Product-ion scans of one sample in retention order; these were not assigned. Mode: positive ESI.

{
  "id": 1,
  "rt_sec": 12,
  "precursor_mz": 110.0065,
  "msms": [[110.007, 65], [105.000, 100], [100.022, 92], [96.986, 25], [86.987, 26], [86.031, 8], [85.877, 15], [82.008, 86]]
}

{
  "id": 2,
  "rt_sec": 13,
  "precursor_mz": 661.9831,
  "msms": [[661.983, 11], [659.982, 100], [659.205, 6], [652.958, 7], [622.020, 6], [592.887, 5], [578.007, 4], [559.977, 4], [550.811, 4], [533.972, 6], [528.530, 4], [518.518, 4], [510.061, 5], [509.155, 5], [498.901, 5], [497.998, 4], [493.488, 4], [480.887, 4], [453.518, 5], [453.023, 4], [451.545, 4], [446.881, 4], [428.296, 4], [427.684, 5], [381.112, 4], [373.918, 4], [370.071, 6], [352.126, 4], [344.976, 5], [330.049, 4], [315.963, 6], [303.036, 5], [275.087, 5], [272.061, 5], [262.038, 4], [203.047, 4]]
}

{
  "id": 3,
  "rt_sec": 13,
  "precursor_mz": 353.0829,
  "msms": [[351.198, 14], [351.165, 6], [351.060, 7], [336.900, 6], [308.903, 6], [306.088, 7], [292.990, 6], [281.075, 26], [274.044, 6], [273.086, 21], [272.066, 45], [264.961, 8], [264.078, 52], [264.032, 6], [263.067, 7], [249.087, 5], [246.941, 6], [244.930, 6], [242.052, 11], [235.066, 6], [204.057, 9], [203.051, 100], [201.044, 5], [201.009, 8], [192.055, 11], [183.051, 25], [175.054, 7], [174.046, 9], [173.041, 21], [170.995, 10], [165.053, 6], [155.028, 8], [153.045, 10], [145.053, 14], [127.038, 7], [114.064, 5]]
}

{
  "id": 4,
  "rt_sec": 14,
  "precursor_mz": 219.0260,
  "msms": [[219.026, 100], [217.004, 8], [209.053, 27], [200.114, 6], [200.045, 47], [199.036, 6], [197.052, 10], [195.047, 6], [191.061, 8], [190.027, 7], [188.087, 7], [187.120, 5], [186.969, 8], [186.098, 6], [185.103, 10], [182.962, 6], [182.035, 7], [176.074, 6], [172.136, 11], [172.018, 6], [167.893, 5], [156.075, 7], [155.035, 8], [152.027, 7], [151.041, 7], [147.010, 7], [140.019, 9], [134.021, 7], [128.042, 7], [119.007, 6], [110.976, 6], [106.030, 8], [105.030, 11], [97.023, 6], [89.021, 7], [85.024, 5]]
}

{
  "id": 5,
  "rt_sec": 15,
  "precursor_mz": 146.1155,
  "msms": [[146.116, 100], [127.039, 4], [104.008, 3], [101.019, 7], [97.023, 5], [87.040, 15], [87.019, 4], [85.025, 18], [81.028, 7]]
}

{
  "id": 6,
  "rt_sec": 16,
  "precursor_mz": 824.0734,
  "msms": [[645.009, 19], [644.009, 100], [554.162, 3], [475.920, 3], [368.067, 3], [307.101, 3], [205.059, 5], [204.058, 13], [203.051, 94], [163.056, 3]]
}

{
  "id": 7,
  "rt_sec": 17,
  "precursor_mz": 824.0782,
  "msms": [[818.738, 6], [720.989, 5], [658.652, 10], [646.924, 4], [645.008, 9], [644.012, 90], [643.962, 12], [643.855, 8], [621.968, 5], [598.975, 6], [591.518, 11], [586.977, 6], [581.960, 11], [550.811, 10], [543.007, 5], [531.042, 5], [530.919, 8], [523.001, 7], [522.796, 6], [522.335, 5], [512.001, 4], [486.937, 7], [481.146, 5], [479.076, 4], [474.830, 8], [466.859, 7], [464.887, 5], [460.404, 8], [458.934, 8], [440.055, 6], [410.905, 6], [248.070, 7], [233.054, 6], [204.053, 5], [203.052, 100], [194.987, 6]]
}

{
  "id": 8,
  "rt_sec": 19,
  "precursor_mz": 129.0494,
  "msms": [[129.051, 100], [120.075, 5], [112.043, 3], [111.044, 4], [103.013, 6], [97.994, 4], [97.060, 4], [84.040, 5]]
}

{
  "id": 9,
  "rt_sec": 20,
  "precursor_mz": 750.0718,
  "msms": [[715.972, 5], [672.800, 7], [644.014, 18], [580.588, 5], [568.956, 7], [542.898, 6], [542.841, 7], [504.929, 7], [487.911, 9], [485.938, 14], [482.528, 9], [476.931, 7], [447.096, 7], [442.123, 6], [423.447, 8], [421.952, 9], [416.929, 9], [338.094, 7], [308.941, 6], [292.113, 5], [243.024, 4], [209.048, 6], [171.061, 6], [149.045, 6], [131.056, 6], [130.050, 9], [129.050, 100], [128.103, 6]]
}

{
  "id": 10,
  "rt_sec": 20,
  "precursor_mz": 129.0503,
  "msms": [[129.049, 100], [116.965, 7], [109.016, 7], [101.014, 6], [86.055, 7], [84.042, 38], [78.999, 6]]
}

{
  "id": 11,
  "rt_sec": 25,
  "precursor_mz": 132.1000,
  "msms": [[132.100, 77], [122.014, 6], [121.994, 9], [120.041, 7], [118.022, 9], [89.052, 5], [86.092, 100]]
}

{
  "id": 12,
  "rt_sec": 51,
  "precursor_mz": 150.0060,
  "msms": [[122.017, 48], [105.033, 100], [103.995, 75], [99.000, 55], [80.991, 62]]
}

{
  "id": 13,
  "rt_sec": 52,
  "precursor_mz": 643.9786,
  "msms": [[641.959, 26], [640.999, 100], [622.027, 20], [614.994, 22], [602.020, 49], [582.022, 20], [580.781, 36], [555.067, 34], [542.952, 20], [523.831, 35], [517.981, 25], [493.522, 26], [437.162, 23], [432.752, 26], [431.015, 37], [414.009, 18], [391.968, 21], [349.006, 24]]
}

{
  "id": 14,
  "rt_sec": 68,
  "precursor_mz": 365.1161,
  "msms": [[334.889, 55], [318.896, 71], [300.895, 76], [279.101, 63], [277.872, 74], [268.920, 68], [238.977, 45], [207.096, 79], [161.015, 63], [160.986, 100]]
}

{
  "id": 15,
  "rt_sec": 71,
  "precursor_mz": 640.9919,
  "msms": [[637.970, 55], [601.995, 86], [601.912, 59], [595.562, 86], [562.021, 59], [559.158, 59], [507.803, 100], [477.978, 55], [469.799, 59], [433.920, 62], [430.771, 79], [359.964, 65]]
}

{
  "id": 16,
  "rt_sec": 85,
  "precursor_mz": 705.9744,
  "msms": [[705.971, 7], [648.569, 6], [647.032, 5], [645.999, 8], [645.018, 8], [644.007, 100], [628.308, 7], [622.046, 6], [601.996, 6], [571.730, 8], [570.890, 6], [566.279, 6], [556.946, 9], [549.824, 7], [545.734, 9], [521.815, 9], [514.098, 6], [477.991, 6], [446.125, 7], [365.134, 17], [365.105, 7], [86.089, 7], [84.079, 6], [83.018, 7]]
}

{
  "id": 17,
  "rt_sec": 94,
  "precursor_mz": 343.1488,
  "msms": [[341.300, 7], [341.271, 5], [307.110, 9], [285.075, 8], [244.961, 7], [235.084, 7], [210.969, 6], [184.101, 10], [183.080, 5], [169.009, 9], [164.074, 13], [163.076, 100], [105.027, 15]]
}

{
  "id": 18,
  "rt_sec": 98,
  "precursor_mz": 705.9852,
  "msms": [[705.987, 25], [704.191, 8], [677.044, 5], [646.015, 8], [645.018, 22], [644.010, 100], [635.734, 6], [605.424, 5], [602.943, 5], [590.914, 9], [580.493, 8], [555.173, 10], [524.015, 5], [516.871, 5], [475.991, 6], [475.086, 6], [470.897, 5], [399.311, 9], [365.138, 19], [336.090, 7], [265.215, 5]]
}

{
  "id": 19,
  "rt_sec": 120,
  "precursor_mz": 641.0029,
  "msms": [[641.005, 100], [602.034, 31], [595.288, 37], [565.878, 30], [555.057, 30], [542.943, 41], [540.965, 48], [534.494, 39], [502.040, 54], [488.047, 43], [464.162, 48], [454.100, 50], [449.851, 43], [443.116, 48], [392.901, 35], [372.949, 35], [365.155, 37], [334.996, 41], [330.903, 57], [301.891, 46], [297.062, 31], [285.983, 72], [176.987, 39], [105.032, 54]]
}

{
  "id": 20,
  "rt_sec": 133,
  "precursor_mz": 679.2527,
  "msms": [[665.140, 9], [661.033, 7], [585.558, 8], [520.458, 8], [502.982, 6], [494.171, 8], [476.970, 8], [459.121, 9], [411.035, 11], [392.137, 7], [386.115, 6], [382.112, 7], [378.111, 8], [368.960, 5], [367.133, 5], [366.137, 25], [365.134, 100], [338.113, 18], [338.059, 8], [337.102, 70], [280.960, 7], [245.099, 13], [120.986, 8], [110.067, 7]]
}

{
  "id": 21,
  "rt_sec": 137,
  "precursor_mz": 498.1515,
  "msms": [[498.157, 39], [495.265, 11], [480.170, 10], [457.469, 11], [453.122, 9], [433.147, 8], [400.169, 8], [374.086, 8], [369.115, 8], [351.101, 24], [347.141, 14], [339.083, 8], [337.109, 13], [333.053, 8], [317.121, 13], [315.089, 8], [290.966, 15], [281.102, 36], [277.091, 9], [274.032, 9], [268.048, 14], [259.069, 22], [258.073, 8], [252.098, 11], [250.098, 10], [245.047, 9], [227.079, 8], [209.083, 30], [205.069, 8], [197.069, 10], [192.041, 11], [187.931, 8], [186.080, 22], [185.078, 100], [181.083, 10], [133.039, 12]]
}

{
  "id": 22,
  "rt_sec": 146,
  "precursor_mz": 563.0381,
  "msms": [[527.123, 6], [525.174, 6], [484.924, 5], [448.937, 5], [438.007, 7], [410.475, 11], [409.045, 6], [400.829, 6], [394.113, 11], [382.360, 5], [373.007, 7], [371.082, 7], [365.007, 8], [364.983, 7], [363.031, 5], [362.988, 5], [351.076, 4], [348.972, 5], [347.003, 5], [338.117, 5], [337.107, 8], [330.098, 7], [321.157, 5], [314.993, 6], [313.034, 5], [311.019, 15], [310.977, 5], [308.987, 6], [297.118, 5], [295.117, 6], [295.008, 34], [293.010, 100], [282.032, 5], [271.035, 11], [247.055, 9], [204.064, 6]]
}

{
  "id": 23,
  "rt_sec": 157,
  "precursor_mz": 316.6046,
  "msms": [[315.015, 3], [314.243, 3], [305.094, 4], [291.087, 5], [249.112, 5], [245.086, 4], [242.069, 4], [239.074, 5], [231.108, 4], [225.062, 4], [214.019, 4], [178.058, 4], [151.060, 5], [150.060, 15], [149.058, 100], [141.061, 4], [137.062, 4], [105.030, 12], [98.974, 4]]
}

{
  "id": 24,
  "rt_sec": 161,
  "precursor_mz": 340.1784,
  "msms": [[340.179, 53], [338.107, 100], [337.107, 8], [325.093, 4], [316.005, 4], [300.877, 5], [290.049, 5], [285.106, 4], [281.164, 4], [277.173, 5], [277.108, 3], [272.926, 7], [268.058, 4], [263.058, 3], [261.130, 5], [231.089, 7], [211.009, 4], [208.057, 5], [203.108, 3], [194.058, 6], [166.089, 4], [163.074, 10], [133.063, 3], [87.041, 5]]
}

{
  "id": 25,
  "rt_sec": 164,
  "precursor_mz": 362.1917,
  "msms": [[362.190, 100], [360.262, 16], [359.679, 25], [348.997, 19], [333.135, 16], [307.195, 16], [286.174, 22], [283.026, 16], [274.881, 13], [258.158, 14], [245.107, 13], [241.001, 18], [237.025, 15], [223.062, 22], [222.118, 14], [200.140, 26], [197.132, 19], [177.090, 19], [168.984, 16], [163.077, 28]]
}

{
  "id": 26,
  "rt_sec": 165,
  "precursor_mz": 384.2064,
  "msms": [[384.203, 100], [382.191, 6], [381.833, 3], [381.700, 3], [381.198, 6], [373.717, 4], [366.149, 2], [365.918, 4], [361.083, 3], [357.162, 3], [349.196, 4], [347.059, 3], [332.919, 4], [328.098, 4], [318.009, 4], [306.106, 5], [302.042, 2], [291.028, 3], [287.139, 3], [283.191, 4], [274.996, 4], [248.048, 5], [190.077, 4], [177.111, 4], [177.077, 5], [168.969, 2], [166.085, 6], [158.109, 2], [133.082, 4], [89.059, 4]]
}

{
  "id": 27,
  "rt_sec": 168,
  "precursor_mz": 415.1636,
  "msms": [[415.164, 100], [413.254, 4], [413.182, 6], [413.047, 3], [381.021, 4], [368.853, 3], [357.138, 3], [355.104, 5], [353.655, 3], [339.777, 5], [338.993, 4], [338.119, 3], [335.115, 4], [319.084, 3], [311.128, 4], [267.061, 3], [265.063, 3], [263.080, 67], [246.067, 3], [245.070, 44], [238.997, 4], [237.053, 5], [234.960, 4], [227.057, 16], [227.032, 3], [209.040, 7], [199.128, 4], [197.045, 3], [194.976, 4], [176.026, 4], [171.099, 4], [157.088, 3], [155.100, 5], [149.062, 3], [124.013, 4], [105.026, 3]]
}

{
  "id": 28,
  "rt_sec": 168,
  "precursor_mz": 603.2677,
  "msms": [[589.674, 3], [433.168, 10], [419.160, 4], [416.173, 19], [415.164, 100], [397.151, 3], [357.073, 4], [263.085, 4], [245.069, 19], [227.059, 9], [209.050, 4]]
}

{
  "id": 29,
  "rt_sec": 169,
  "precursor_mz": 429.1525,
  "msms": [[429.157, 100], [425.829, 23], [418.148, 38], [390.995, 30], [380.810, 42], [377.022, 38], [376.987, 42], [369.032, 45], [365.182, 30], [361.013, 32], [360.040, 29], [350.134, 29], [337.982, 30], [314.910, 38], [313.144, 25], [298.880, 27], [279.115, 26], [279.086, 25], [268.131, 36], [263.034, 48], [257.077, 25], [247.973, 37], [241.066, 26], [232.073, 41], [222.879, 26], [211.111, 48], [199.099, 45], [199.030, 38], [183.095, 32], [151.066, 47], [148.118, 25], [95.081, 34]]
}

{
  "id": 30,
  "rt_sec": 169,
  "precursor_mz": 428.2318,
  "msms": [[428.231, 100], [425.722, 11], [409.107, 9], [407.075, 9], [403.983, 8], [391.090, 8], [387.008, 6], [383.155, 9], [381.134, 9], [379.048, 11], [366.137, 8], [360.971, 9], [355.215, 8], [349.688, 9], [334.101, 15], [333.020, 7], [330.088, 10], [329.093, 9], [314.980, 11], [310.026, 7], [298.033, 10], [286.926, 5], [261.112, 14], [241.054, 8], [215.005, 9], [197.036, 7], [166.088, 8], [153.051, 9], [145.049, 9], [144.073, 13], [143.002, 8]]
}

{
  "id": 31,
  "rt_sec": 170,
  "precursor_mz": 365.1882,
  "msms": [[365.189, 100], [362.992, 22], [336.887, 20], [327.971, 27], [321.077, 22], [309.948, 20], [308.895, 33], [308.151, 23], [307.165, 54], [306.997, 29], [300.870, 29], [298.061, 48], [279.021, 30], [275.891, 32], [275.079, 28], [274.100, 30], [273.158, 25], [266.104, 34], [263.074, 25], [258.077, 33], [250.090, 34], [247.939, 30], [243.099, 57], [231.926, 30], [228.097, 27], [197.014, 30], [191.107, 24], [182.978, 30], [181.122, 22], [166.088, 20], [153.029, 29], [95.076, 23], [83.018, 40]]
}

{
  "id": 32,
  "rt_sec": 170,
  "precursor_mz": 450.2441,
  "msms": [[450.245, 100], [448.737, 5], [448.358, 7], [448.276, 8], [447.734, 11], [447.231, 5], [438.815, 6], [432.207, 5], [428.030, 6], [419.013, 6], [417.127, 5], [408.033, 6], [405.008, 5], [393.130, 5], [379.941, 5], [371.151, 7], [358.996, 6], [350.960, 7], [321.004, 8], [313.090, 6], [293.093, 5], [270.106, 5], [263.175, 4], [239.144, 4], [235.098, 5], [210.115, 7], [207.070, 5], [193.009, 5], [183.910, 5], [151.054, 5], [144.063, 8], [89.055, 6]]
}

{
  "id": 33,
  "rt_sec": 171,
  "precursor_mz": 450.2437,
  "msms": [[450.244, 100], [448.235, 6], [447.743, 3], [447.297, 5], [447.242, 6], [439.255, 5], [433.225, 3], [433.153, 4], [428.976, 4], [428.941, 4], [424.436, 3], [414.118, 3], [411.073, 4], [411.000, 3], [409.059, 3], [407.058, 5], [389.034, 3], [388.226, 3], [388.039, 4], [387.015, 3], [372.050, 3], [348.198, 3], [319.123, 4], [305.989, 7], [303.092, 3], [301.181, 5], [285.067, 3], [284.170, 3], [261.028, 3], [256.941, 3], [249.111, 3], [241.128, 5], [178.987, 4], [173.072, 3], [166.090, 4], [145.077, 4]]
}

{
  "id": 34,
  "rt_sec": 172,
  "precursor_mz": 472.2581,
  "msms": [[472.257, 100], [470.255, 9], [470.210, 7], [469.750, 6], [469.299, 6], [469.249, 14], [460.763, 5], [435.071, 6], [433.910, 4], [431.948, 5], [427.962, 4], [409.067, 7], [408.919, 5], [397.166, 8], [388.977, 5], [382.813, 5], [381.056, 5], [379.469, 7], [358.044, 5], [342.923, 6], [339.074, 7], [336.063, 5], [320.926, 10], [297.932, 4], [276.185, 5], [267.072, 5], [249.074, 6], [248.870, 4], [237.039, 5], [210.110, 5], [197.952, 7], [188.104, 6], [175.096, 5], [144.079, 8], [133.085, 6], [132.104, 4]]
}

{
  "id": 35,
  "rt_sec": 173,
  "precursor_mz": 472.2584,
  "msms": [[472.256, 100], [470.208, 6], [470.107, 5], [469.847, 6], [469.253, 18], [456.247, 11], [437.262, 7], [433.053, 8], [431.000, 8], [422.099, 10], [421.232, 6], [420.079, 5], [413.062, 7], [401.902, 7], [390.963, 5], [373.096, 6], [371.086, 7], [353.211, 5], [349.057, 8], [335.167, 5], [333.012, 7], [296.046, 5], [285.983, 5], [281.110, 6], [237.145, 5], [221.133, 9], [184.939, 5], [177.110, 6], [151.063, 9], [142.088, 8], [124.078, 22]]
}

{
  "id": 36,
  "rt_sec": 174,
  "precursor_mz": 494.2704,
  "msms": [[494.270, 100], [492.298, 11], [491.788, 4], [491.762, 5], [491.300, 5], [491.265, 7], [491.225, 4], [483.237, 3], [469.063, 3], [457.101, 3], [455.545, 4], [437.865, 4], [437.224, 5], [430.858, 4], [391.186, 5], [390.997, 3], [366.228, 6], [320.019, 5], [309.140, 3], [306.145, 4], [304.109, 3], [293.206, 4], [284.166, 5], [269.122, 4], [254.987, 5], [254.148, 4], [215.021, 4], [210.090, 3], [205.046, 4], [185.064, 4], [180.101, 5], [177.109, 5], [175.088, 4], [151.038, 5], [144.078, 7], [141.070, 5]]
}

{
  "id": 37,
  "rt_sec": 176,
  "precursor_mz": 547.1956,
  "msms": [[339.111, 4], [338.107, 16], [337.105, 100], [233.079, 13]]
}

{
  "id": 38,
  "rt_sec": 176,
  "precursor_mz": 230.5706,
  "msms": [[225.058, 18], [220.092, 6], [217.067, 10], [215.029, 32], [212.102, 5], [211.924, 6], [209.068, 6], [208.059, 6], [207.046, 5], [197.012, 21], [189.086, 9], [187.958, 4], [181.035, 12], [180.001, 7], [179.001, 30], [175.098, 6], [163.025, 17], [161.128, 5], [160.978, 6], [150.063, 19], [149.057, 10], [145.019, 8], [106.033, 17], [105.030, 100]]
}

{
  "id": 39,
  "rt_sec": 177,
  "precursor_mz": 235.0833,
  "msms": [[233.077, 100], [213.097, 11], [189.168, 13], [163.049, 12], [124.074, 12], [105.029, 14]]
}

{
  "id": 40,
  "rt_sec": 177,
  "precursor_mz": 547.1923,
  "msms": [[338.107, 13], [337.104, 100], [233.078, 12]]
}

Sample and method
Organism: Homo sapiens
Instrument: maXis
Study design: Pilot drug metabolism study in healthy human volunteers who received drugs used for CYP phenotype measurement. Urine, fecal and skin samples were collected and analysed by LC-MS, with blood samples at timed points after dosing.
Material: feces
Clinical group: healthy
Project: DrugMetabolism
